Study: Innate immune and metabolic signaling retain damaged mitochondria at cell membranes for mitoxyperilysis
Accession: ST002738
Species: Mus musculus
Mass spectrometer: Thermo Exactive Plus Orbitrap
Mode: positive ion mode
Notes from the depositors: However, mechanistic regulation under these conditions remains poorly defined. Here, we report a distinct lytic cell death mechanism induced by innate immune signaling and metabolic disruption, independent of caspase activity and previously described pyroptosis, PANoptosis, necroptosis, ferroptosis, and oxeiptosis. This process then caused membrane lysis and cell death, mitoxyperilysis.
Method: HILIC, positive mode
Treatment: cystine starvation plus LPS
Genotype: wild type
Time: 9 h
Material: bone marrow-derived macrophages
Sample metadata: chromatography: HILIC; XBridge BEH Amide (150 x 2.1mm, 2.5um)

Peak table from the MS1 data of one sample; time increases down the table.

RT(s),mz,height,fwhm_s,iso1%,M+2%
299,476.318,3.3e5,18,-,-
299,161.096,2.1e5,92,-,-
302,219.159,2.3e6,14,-,-
302,340.268,1.5e6,9,-,-
302,351.242,1.1e6,11,-,-
302,135.079,9.9e5,81,-,-
302,526.360,9.0e5,11,-,-
302,540.028,6.8e5,16,115,-
302,317.192,6.1e5,9,-,-
302,247.241,2.7e5,78,-,-
302,185.153,2.5e5,46,-,-
302,271.205,2.5e5,81,-,-
304,259.151,2.0e6,14,-,-
304,83.049,8.9e5,14,-,-
304,124.050,7.8e5,23,-,-
304,95.060,7.4e5,64,-,-
304,100.058,5.0e5,76,-,-
304,150.091,4.1e5,16,-,-
304,123.043,3.5e5,11,-,-
304,82.033,3.2e5,11,-,-
304,190.108,2.9e5,55,-,-
304,82.042,2.7e5,44,-,-
304,229.154,2.7e5,21,-,-
304,67.054,2.3e5,16,-,-
306,87.080,1.7e6,9,-,-
309,215.125,2.5e6,7,-,-
309,127.086,2.3e6,9,-,-
309,172.133,1.3e6,13,-,-
309,149.095,6.4e5,71,-,-
311,413.194,2.3e6,7,-,-
311,272.185,2.3e6,9,-,-
311,99.080,1.8e6,18,-,-
311,295.189,1.5e6,7,-,-
311,121.086,1.3e6,9,-,-
311,140.107,8.4e5,13,-,-
311,102.091,6.8e5,18,-,-
311,145.097,5.5e5,11,-,-
311,81.070,5.4e5,20,-,-
311,145.101,2.2e5,23,-,-
313,141.091,2.6e6,9,-,-
313,138.128,2.6e6,9,-,-
313,181.122,2.5e6,9,-,-
313,109.101,2.4e6,9,-,-
313,95.085,2.4e6,9,-,-
313,138.091,2.3e6,9,-,-
313,215.127,2.3e6,7,-,-
313,385.273,2.3e6,9,-,-
313,111.080,2.3e6,11,-,-
313,120.081,2.3e6,7,-,-
313,281.137,2.2e6,9,-,-
313,100.076,2.2e6,9,-,-
313,145.170,2.0e6,20,-,-
313,139.112,2.0e6,9,-,-
313,179.106,1.9e6,9,-,-
313,211.132,1.9e6,9,-,-
313,107.085,1.8e6,7,-,-
313,84.044,1.8e6,11,-,-
313,125.096,1.7e6,9,-,-
313,311.257,1.6e6,7,-,-
313,153.091,1.6e6,9,-,-
313,203.139,1.3e6,7,-,-
313,139.075,1.3e6,11,-,-
313,213.148,1.3e6,7,-,-
313,149.023,1.3e6,11,-,-
313,131.070,1.3e6,7,-,-
313,269.174,1.2e6,7,-,-
313,127.123,1.2e6,18,-,-
313,170.117,1.2e6,11,-,-
313,72.081,1.1e6,39,-,-
313,151.112,1.1e6,16,-,-
313,126.091,1.1e6,9,-,-
313,185.165,1.0e6,11,-,-
313,177.127,9.8e5,9,-,-
313,163.111,8.8e5,7,-,-
313,167.106,8.6e5,9,-,-
313,70.065,8.5e5,11,-,-
313,193.122,8.4e5,7,-,-
313,151.075,8.1e5,7,-,-
313,184.133,8.0e5,9,-,-
313,128.082,7.9e5,16,-,-
313,127.112,7.7e5,14,-,-
313,124.112,7.1e5,16,-,-
313,158.117,7.1e5,13,-,-
313,83.049,7.1e5,14,-,-
313,144.102,6.6e5,9,-,-
313,86.096,6.5e5,11,-,-
313,141.102,6.4e5,7,-,-
313,186.149,6.4e5,13,-,-
313,194.154,5.4e5,20,-,-
315,209.151,2.6e6,9,-,-
315,199.156,2.2e6,9,-,-
315,130.086,2.1e6,25,-,-
315,143.118,1.9e6,28,-,-
315,808.582,1.4e6,7,-,-
315,111.044,1.1e6,7,-,-
315,152.056,1.1e6,21,-,-
315,493.292,1.1e6,7,-,-
315,208.190,1.0e6,32,-,-
315,204.105,1.0e6,9,-,-
315,170.129,8.5e5,23,-,-
315,117.102,7.8e5,9,-,-
315,91.054,6.3e5,9,-,-
315,142.086,6.0e5,13,-,-
315,85.028,5.8e5,13,-,-
315,269.138,5.4e5,39,-,-
317,887.561,2.3e6,11,-,-
317,599.502,2.3e6,9,41,-
317,360.237,2.0e6,21,19,-
317,629.549,1.5e6,12,-,-
317,746.604,1.3e6,9,53,-
317,756.550,8.8e5,9,-,-
317,240.045,8.8e5,9,-,-
317,353.115,8.6e5,12,-,-
317,724.525,7.8e5,12,51,-
317,744.588,7.6e5,7,-,-
317,408.212,7.5e5,9,-,-
317,170.096,6.7e5,37,-,-
317,876.556,6.2e5,7,-,-
317,105.954,6.0e5,42,-,-
317,750.540,5.9e5,9,-,-
317,346.221,4.7e5,16,-,-
317,86.060,4.2e5,30,-,-
317,859.530,4.0e5,12,-,-
317,889.571,3.5e5,9,-,-
317,139.002,2.5e5,25,-,-
320,603.534,2.4e6,12,43,-
320,730.536,2.0e6,12,-,-
320,718.572,1.3e6,12,-,-
320,746.567,1.2e6,12,45,-
320,601.518,9.2e5,12,44,-
320,184.073,8.0e5,12,-,-
320,121.966,7.6e5,46,-,-
320,575.502,7.3e5,9,38,-
320,460.268,6.5e5,26,31,-
320,632.400,6.3e5,9,-,-
320,129.102,6.2e5,9,-,-
320,880.588,4.5e5,12,-,-
320,863.560,4.0e5,9,-,-
320,179.118,3.2e5,12,-,-
320,309.111,2.9e5,9,-,-
320,147.113,1.9e5,16,-,-
322,173.078,2.5e6,9,-,-
322,762.524,9.6e5,14,39,-
322,790.556,8.7e5,16,47,-
322,788.540,6.9e5,14,-,-
322,123.090,6.9e5,7,-,-
322,744.551,6.9e5,14,46,-
322,577.518,6.4e5,14,42,-
322,165.137,4.5e5,28,-,-
322,488.300,4.0e5,30,-,-
322,225.207,3.0e5,30,-,-
322,210.196,3.0e5,47,-,-
322,690.540,2.6e5,12,-,-
322,131.118,2.0e5,23,-,-
324,704.520,2.2e6,14,42,-
324,80.049,1.2e6,12,-,-
324,718.536,9.8e5,14,42,-
324,720.552,8.1e5,14,44,-
324,537.259,7.6e5,12,36,-
324,79.041,7.6e5,12,-,-
324,702.540,6.1e5,14,41,-
324,100.112,6.0e5,39,-,-
324,88.112,3.7e5,42,-,-
324,692.556,3.5e5,12,-,-
324,253.238,3.1e5,30,-,-
324,716.520,2.9e5,12,-,-
324,674.509,2.8e5,12,-,-
324,198.160,2.7e5,21,-,-
324,78.034,2.6e5,9,-,-
324,734.494,2.5e5,12,-,-
324,137.046,2.5e5,23,-,-
324,692.520,2.4e5,14,-,-
324,96.044,2.0e5,9,-,-
324,813.543,1.9e5,9,-,-
324,152.107,1.8e5,9,-,-
324,112.076,1.8e5,14,-,-
327,610.182,4.8e5,33,41,35
327,118.122,4.0e5,37,-,-
327,678.504,3.9e5,14,50,-
327,123.040,2.8e5,7,-,-
327,119.060,2.0e5,9,-,-
329,103.955,1.3e6,49,-,-
329,128.070,7.7e5,14,-,-
329,123.019,4.7e5,14,-,-
329,157.133,3.8e5,28,-,-
332,136.062,1.7e6,39,-,-
332,130.159,9.6e5,39,-,-
332,199.001,7.3e5,12,-,-
332,200.996,2.3e5,10,-,-
334,138.091,1.6e6,16,7,-
334,157.974,5.7e5,12,-,-
334,123.964,4.0e5,40,-,-
334,159.970,2.4e5,9,-,-
334,141.138,2.1e5,40,-,-
336,75.093,2.5e5,37,-,-
339,86.084,3.7e5,51,-,-
341,99.092,6.9e5,19,-,-
341,84.064,4.1e5,145,-,-
343,125.082,1.1e6,9,-,-
346,156.086,7.2e5,12,-,-
346,165.138,2.7e5,35,-,-
346,156.116,2.3e5,9,-,-
346,818.581,1.9e5,18,-,-
348,83.049,1.4e6,37,-,-
348,139.112,5.4e5,21,-,-
348,570.341,1.9e5,12,-,-
350,157.135,1.3e6,14,13,-
353,83.049,9.3e5,16,-,-
353,156.087,5.6e5,11,-,-
355,156.190,3.6e5,21,-,-
355,124.123,3.6e5,16,-,-
357,124.076,1.8e6,37,-,-
357,123.043,3.7e5,23,-,-
357,169.084,3.7e5,23,-,-
357,160.074,3.3e5,48,-,-
357,95.085,3.1e5,25,-,-
357,82.033,3.0e5,23,-,-
357,124.102,2.7e5,11,-,-
357,138.091,2.4e5,9,-,-
357,123.093,2.3e5,18,-,-
357,299.284,2.2e5,32,-,-
357,199.169,2.0e5,23,-,-
357,123.116,2.0e5,21,-,-
357,270.144,1.9e5,34,-,-
357,82.060,1.8e5,18,-,-
359,179.092,2.7e6,112,10,-
359,202.108,1.2e6,110,-,-
359,126.066,9.0e5,87,-,-
359,142.097,4.3e5,152,-,-
359,154.097,3.5e5,23,-,-
359,243.182,3.2e5,14,40,-
359,97.065,2.6e5,25,-,-
359,109.063,2.5e5,21,-,-
359,485.357,2.4e5,12,-,-
359,109.076,2.1e5,23,-,-
362,98.047,1.7e6,21,-,-
362,82.048,1.7e6,18,-,-
362,384.771,1.4e6,25,49,-
362,165.077,1.2e6,23,-,-
362,124.050,8.3e5,18,-,-
362,72.044,6.8e5,76,-,-
362,95.060,6.6e5,69,-,-
362,149.094,6.2e5,23,-,-
362,96.055,5.9e5,87,-,-
362,96.068,4.7e5,32,-,-
362,100.039,4.0e5,80,-,-
362,112.063,3.9e5,66,-,-
362,83.024,3.6e5,25,-,-
362,256.850,3.6e5,32,52,-
362,73.028,2.2e5,21,-,-
362,69.070,1.9e5,94,-,-
364,125.082,2.0e6,30,-,-
364,161.082,1.7e6,87,-,-
364,176.105,1.6e6,30,-,-
364,135.079,1.1e6,80,7,-
364,243.170,1.0e6,87,-,-
364,113.071,9.8e5,46,-,-
364,150.102,7.9e5,51,-,-
364,137.082,6.7e5,112,-,-
364,95.024,6.1e5,23,-,-
364,162.090,4.5e5,69,-,-
364,126.093,4.5e5,28,-,-
364,108.068,2.9e5,25,-,-
364,82.042,2.9e5,66,-,-
364,99.080,2.7e5,71,-,-
364,134.071,2.6e5,80,-,-
364,85.065,2.4e5,25,-,-
366,112.050,2.5e6,23,-,-
366,107.060,2.3e6,18,-,-
366,161.096,2.0e5,30,-,-
369,110.071,9.4e5,133,-,-
369,97.076,9.1e5,92,-,-
369,126.102,5.5e5,131,-,-
369,119.081,4.9e5,53,-,-
369,99.074,3.9e5,69,-,-
369,103.086,3.3e5,85,-,-
369,385.774,2.2e5,21,-,-
371,143.106,2.1e5,117,-,-
371,138.091,2.0e5,25,-,-
371,137.090,1.8e5,108,-,-
375,312.289,6.3e5,16,-,-
378,201.159,1.5e6,16,11,-
380,87.055,2.6e5,73,-,-
380,74.024,2.6e5,16,-,-
382,99.079,1.3e6,28,-,-
382,215.175,7.0e5,25,-,-
382,217.154,5.4e5,23,-,-
382,86.037,3.6e5,41,-,-
382,165.113,3.2e5,46,-,-
382,82.072,2.9e5,16,-,-
387,124.123,5.0e5,14,-,-
387,123.115,3.3e5,44,-,-
387,126.087,2.2e5,48,-,-
387,124.052,2.0e5,11,-,-
387,270.144,1.8e5,25,-,-
389,109.076,1.8e5,103,-,-
392,203.139,8.3e5,23,11,-
392,124.050,7.7e5,9,-,-
394,138.102,5.6e5,37,-,-
394,213.159,3.8e5,18,-,-
394,151.098,3.6e5,9,-,-
394,128.082,2.8e5,55,-,-
394,188.141,2.6e5,18,-,-
403,122.071,1.7e6,131,-,-
403,124.050,9.0e5,14,-,-
403,206.103,2.4e5,149,-,-
403,263.236,2.4e5,108,-,-
403,155.106,2.0e5,112,-,-
403,135.117,2.0e5,115,-,-
403,141.091,1.9e5,112,-,-
405,112.050,2.4e6,23,5,-
405,136.087,1.8e6,115,-,-
405,269.247,1.8e6,112,21,-
405,138.066,1.3e6,85,-,-
405,164.101,6.6e5,21,-,-
405,238.154,6.5e5,89,-,-
405,111.066,4.4e5,21,-,-
405,101.060,3.5e5,41,-,-
405,282.180,3.4e5,87,-,-
405,125.071,3.4e5,85,-,-
405,237.221,3.2e5,39,-,-
405,66.034,2.9e5,34,-,-
405,82.033,2.7e5,64,-,-
405,141.085,2.6e5,78,-,-
405,81.070,2.5e5,64,-,-
405,68.037,2.2e5,69,-,-
405,124.101,2.1e5,57,-,-
405,231.174,1.9e5,71,-,-
408,137.095,2.6e6,71,8,-
408,68.049,1.7e6,55,-,-
408,145.122,1.1e6,110,-,-
408,87.044,1.0e6,87,-,-
408,121.063,9.1e5,41,-,-
408,156.077,6.9e5,37,-,-
408,265.252,5.9e5,112,22,-
408,299.293,5.1e5,76,23,-
408,97.063,4.5e5,21,-,-
408,79.029,4.5e5,87,-,-
408,160.074,4.0e5,18,-,-
408,69.045,3.8e5,71,-,-
408,181.108,3.1e5,50,-,-
408,97.040,2.9e5,89,-,-
408,75.055,2.8e5,90,-,-
408,326.268,2.6e5,57,-,-
408,153.077,2.6e5,59,-,-
408,148.087,2.0e5,96,-,-
408,226.118,2.0e5,71,-,-
410,125.095,2.4e5,25,-,-
412,123.043,3.3e5,30,-,-
412,176.093,1.8e5,76,-,-
414,120.056,1.1e6,87,-,-
414,100.050,3.3e5,126,-,-
414,125.086,2.8e5,78,-,-
414,123.116,2.5e5,44,-,-
414,124.072,2.2e5,16,-,-
414,82.072,2.2e5,9,-,-
414,93.045,1.9e5,69,-,-
419,346.221,2.5e6,25,21,-
421,166.108,7.7e5,9,-,-
421,190.108,5.2e5,32,-,-
421,108.055,3.8e5,9,-,-
421,83.036,3.3e5,9,-,-
421,140.058,2.7e5,85,-,-
421,150.079,2.4e5,7,-,-
421,100.087,2.2e5,39,-,-
423,94.052,9.0e5,34,-,-
423,295.262,5.5e5,110,-,-
423,111.080,2.3e5,87,-,-
426,126.093,4.6e5,41,-,-
426,82.072,2.5e5,41,-,-
428,189.123,3.3e5,21,-,-
433,104.070,1.2e6,18,-,-
433,101.066,3.8e5,18,-,-
435,83.049,7.3e5,43,-,-
435,124.124,2.7e5,12,-,-
440,415.210,1.8e6,67,28,-
440,432.237,6.6e5,75,24,-
440,316.211,3.1e5,7,-,-
440,537.259,3.0e5,23,-,-
440,567.281,2.0e5,16,-,-
442,194.154,4.5e5,48,-,-
444,339.288,7.9e5,21,-,-
446,124.052,4.2e5,18,-,-
449,243.182,2.7e6,23,25,-
449,82.048,1.5e6,37,-,-
449,166.097,1.2e6,128,-,-
449,485.357,9.6e5,23,25,-
449,142.061,5.4e5,124,-,-
449,119.081,4.2e5,34,-,-
449,521.334,2.6e5,18,-,-
451,123.043,2.2e5,25,-,-
456,384.771,5.4e5,27,56,-
456,256.850,3.7e5,18,-,-
456,247.164,3.6e5,32,-,-
458,76.039,1.1e6,48,-,-
458,115.050,8.1e5,39,-,-
458,86.084,3.3e5,37,-,-
458,124.052,2.3e5,14,-,-
458,256.074,1.8e5,41,-,-
460,117.066,2.2e5,72,-,-
